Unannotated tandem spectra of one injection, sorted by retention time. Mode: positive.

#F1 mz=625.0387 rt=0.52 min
strong (>30%): 622.028
medium (5-30%): 540.006 623.030
weak (<5%): 331.954 351.959 393.971 413.978 415.971 455.987 457.984 475.994 477.989 541.005 558.017

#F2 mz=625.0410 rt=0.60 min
strong (>30%): 622.029
medium (5-30%): 540.006 623.032
weak (<5%): 289.945 331.954 351.959 393.970 413.977 415.973 455.986 475.993 477.991 541.010 558.018

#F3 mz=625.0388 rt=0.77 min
strong (>30%): 622.029
medium (5-30%): 540.006 623.032
weak (<5%): 331.953 393.972 413.977 415.972 455.985 475.994 477.990 541.008 558.017

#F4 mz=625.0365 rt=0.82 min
strong (>30%): 622.029
medium (5-30%): 540.006 623.032
weak (<5%): 331.955 351.961 393.971 413.977 415.974 455.988 475.993 477.990 541.007 558.016

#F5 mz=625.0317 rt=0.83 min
strong (>30%): 622.029
medium (5-30%): 477.990 540.006 623.032
weak (<5%): 331.953 351.960 393.970 413.976 415.973 455.988 457.983 475.993 541.008 558.016

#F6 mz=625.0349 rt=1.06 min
strong (>30%): 622.029
medium (5-30%): 540.006 623.031
weak (<5%): 331.954 393.970 413.977 415.974 455.988 475.993 477.990 541.006 558.018

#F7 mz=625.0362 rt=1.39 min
strong (>30%): 622.029
medium (5-30%): 540.006 623.032
weak (<5%): 331.953 351.960 393.970 413.976 415.973 455.987 475.994 477.988 541.011 558.016

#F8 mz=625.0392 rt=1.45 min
strong (>30%): 622.029
medium (5-30%): 540.006 623.032
weak (<5%): 331.954 393.970 413.977 415.973 455.986 457.984 475.993 477.988 541.010 558.019

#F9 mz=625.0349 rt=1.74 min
strong (>30%): 622.028
medium (5-30%): 477.989 540.006 623.031
weak (<5%): 331.953 351.961 393.970 413.977 415.972 455.988 475.994 541.009 558.017

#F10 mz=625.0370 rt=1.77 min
strong (>30%): 622.028
medium (5-30%): 540.006 623.032
weak (<5%): 289.943 331.953 351.958 393.970 413.976 415.972 455.986 475.993 477.989 541.009 558.016

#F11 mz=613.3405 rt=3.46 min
strong (>30%): 613.341

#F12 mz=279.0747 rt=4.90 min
strong (>30%): 279.071
medium (5-30%): 159.043 182.081 259.071 264.051
weak (<5%): 189.044 239.062

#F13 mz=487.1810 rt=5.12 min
strong (>30%): 261.105
medium (5-30%): 164.040 165.049 176.040 217.043 233.110 262.107 263.101 380.140
weak (<5%): 109.104 179.063 183.062 311.150 487.179

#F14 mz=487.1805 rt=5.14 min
strong (>30%): 261.106
medium (5-30%): 135.080 164.039 165.047 217.042 233.113 262.109 263.105
weak (<5%): 166.051 181.084 204.031 255.076 380.154

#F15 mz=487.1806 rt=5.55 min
strong (>30%): 164.040 165.048 183.091
medium (5-30%): 93.057 158.098 166.051 167.043 184.096 211.085 257.072 307.147 325.155 469.174 487.179

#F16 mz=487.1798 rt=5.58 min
strong (>30%): 164.040 165.047 183.092
medium (5-30%): 125.060 166.049 167.042 184.096 217.042 257.073 260.096 265.095 307.144 325.151 487.179

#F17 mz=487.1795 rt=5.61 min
strong (>30%): 125.060 164.040 165.048 217.043 487.180
medium (5-30%): 166.051 176.107 183.092 231.095 239.105 240.112 259.089 260.095 261.103

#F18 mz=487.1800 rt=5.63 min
strong (>30%): 125.060 164.040 165.047 217.043 260.097 487.179
medium (5-30%): 160.112 166.050 176.107 231.094 239.105 240.112 259.090 261.104

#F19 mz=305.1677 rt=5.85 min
strong (>30%): 164.040 165.047 305.167
medium (5-30%): 166.049
weak (<5%): 106.067 107.073 132.065 133.076 163.034 167.045 176.895 303.120

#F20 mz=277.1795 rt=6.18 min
strong (>30%): 147.043
medium (5-30%): 119.048 148.046 161.059 171.035 189.042 201.041 203.107 204.112 219.174

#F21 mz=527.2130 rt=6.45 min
strong (>30%): 125.060 189.048 205.078 257.074 527.209
medium (5-30%): 119.085 190.052 203.062 204.069 206.079 258.079 279.145 300.127 301.131

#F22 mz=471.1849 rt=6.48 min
strong (>30%): 125.060 164.040 165.047 217.042 471.184
medium (5-30%): 160.112 188.106 211.087 218.045 253.098 259.091 260.096 307.143 309.159

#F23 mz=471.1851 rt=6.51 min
strong (>30%): 125.060 164.040 165.048 217.043 260.097 471.184
medium (5-30%): 93.058 160.112 188.106 211.086 231.095 253.097 259.089 309.160

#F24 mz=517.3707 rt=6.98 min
strong (>30%): 517.371
weak (<5%): 123.042 237.111 252.130 385.185

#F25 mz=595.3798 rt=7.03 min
strong (>30%): 595.382
weak (<5%): 179.068 209.080 509.270

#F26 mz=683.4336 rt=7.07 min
strong (>30%): 683.429
weak (<5%): 89.058 137.062 193.080 381.202

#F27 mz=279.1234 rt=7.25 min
strong (>30%): 164.039
medium (5-30%): 106.064 107.089 132.062 149.023 163.033 165.046 166.033 215.145
weak (<5%): 157.025

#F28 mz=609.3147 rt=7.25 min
strong (>30%): 297.084
medium (5-30%): 279.073 298.088 606.426
weak (<5%): 123.042 125.059 135.118 211.055 299.083 309.169 309.209 351.185

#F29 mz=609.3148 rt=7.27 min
strong (>30%): 297.084
medium (5-30%): 279.072 298.088
weak (<5%): 137.056 195.100 267.084 280.079 307.158 323.147 592.312 606.423

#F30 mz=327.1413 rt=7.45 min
strong (>30%): 186.221
medium (5-30%): 77.007 121.061 184.205 187.226 267.121 325.161

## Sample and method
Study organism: Rhinoceros
MS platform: maXis
Preparation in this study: Serum extracted with methanol; C18 reversed-phase UHPLC on Bruker maXis Q-TOF, positive mode LC-MS/MS.
Treatment: undigested
Extract: methanol
Material: serum
Title: SD Zoo - Rhino serum - 2020
